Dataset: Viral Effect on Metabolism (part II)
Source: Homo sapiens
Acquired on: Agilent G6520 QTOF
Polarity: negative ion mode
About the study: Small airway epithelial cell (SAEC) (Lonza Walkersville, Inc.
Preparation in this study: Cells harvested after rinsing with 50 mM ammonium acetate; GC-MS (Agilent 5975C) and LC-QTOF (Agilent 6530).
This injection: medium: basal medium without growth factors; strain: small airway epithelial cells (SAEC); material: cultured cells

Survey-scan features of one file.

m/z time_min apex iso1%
125.017 4.72 9.0e2 -
723.183 4.73 1.7e3 -
363.259 4.73 1.1e3 -
112.985 4.73 9.1e2 -
1063.297 4.75 1.6e3 50
765.178 4.75 1.3e3 -
325.186 4.75 1.2e3 -
461.041 4.77 1.3e3 -
354.853 4.77 9.6e2 -
115.072 4.78 2.6e3 -
1085.277 4.78 2.2e3 38
763.165 4.78 1.1e3 -
684.460 4.78 1.1e3 -
457.174 4.80 1.7e3 -
439.072 4.80 1.6e3 -
125.011 4.80 1.1e3 -
183.017 4.80 1.1e3 -
1047.322 4.80 9.5e2 46
424.112 4.82 1.1e3 -
749.171 4.82 8.9e2 -
1033.328 4.82 8.8e2 -
387.114 4.83 1.6e3 -
539.139 4.85 1.9e3 -
483.131 4.85 1.6e3 30
759.150 4.85 1.6e3 31
311.167 4.85 1.6e3 -
499.139 4.85 1.5e3 -
261.060 4.85 1.2e3 -
220.068 4.85 1.1e3 -
383.071 4.87 1.7e3 -
820.270 4.87 1.3e3 38
657.368 4.87 1.1e3 -
419.235 4.87 9.9e2 -
558.219 4.88 1.0e3 -
244.987 4.88 9.2e2 -
235.181 4.90 2.0e3 -
478.152 4.90 1.5e3 30
417.035 4.90 9.8e2 -
439.083 4.92 1.7e3 -
414.253 4.92 9.2e2 -
494.967 4.93 1.6e3 -
194.055 4.93 1.2e3 -
132.998 4.93 8.9e2 -
115.066 4.95 2.5e3 -
201.037 4.95 2.2e3 -
217.018 4.95 1.1e3 -
407.058 4.95 9.7e2 -
544.965 5.00 1.9e3 -
506.188 5.00 1.7e3 35
176.984 5.00 1.1e3 -
453.090 5.02 1.2e3 -
581.366 5.02 1.0e3 -
448.258 5.02 9.6e2 -
380.975 5.03 2.3e3 -
130.084 5.03 1.4e3 -
154.048 5.03 9.2e2 -
494.968 5.05 1.8e3 -
326.127 5.05 1.1e3 -
257.043 5.05 1.0e3 -
580.966 5.05 8.9e2 -
444.972 5.07 2.1e3 -
644.958 5.07 1.8e3 -
430.973 5.07 1.6e3 -
1149.692 5.07 1.6e3 63
340.141 5.07 1.0e3 -
706.999 5.07 9.6e2 -
276.049 5.07 9.5e2 -
330.980 5.08 2.5e3 -
127.051 5.08 1.4e3 -
351.095 5.08 1.2e3 -
327.014 5.08 1.2e3 -
1173.687 5.08 9.3e2 68
237.091 5.08 8.9e2 -
316.115 5.10 2.6e3 -
318.096 5.10 1.8e3 -
242.079 5.10 1.7e3 -
480.969 5.10 1.4e3 -
154.050 5.10 1.1e3 -
390.148 5.10 9.4e2 -
414.248 5.10 9.0e2 -
263.043 5.12 1.9e3 -
844.946 5.12 1.8e3 -
147.045 5.12 1.7e3 -
376.142 5.12 1.2e3 -
271.025 5.12 9.0e2 -
253.020 5.13 2.3e3 -
261.053 5.13 2.1e3 -
244.985 5.13 1.1e3 -
165.022 5.13 1.0e3 -
318.144 5.13 1.0e3 -
262.074 5.13 1.0e3 -
188.938 5.13 9.5e2 -
334.145 5.13 8.8e2 -
345.088 5.15 1.9e3 -
567.179 5.15 1.1e3 -
287.100 5.15 1.0e3 -
316.062 5.15 1.0e3 -
388.129 5.15 9.8e2 -
325.020 5.17 2.5e3 23
171.007 5.17 2.5e3 -
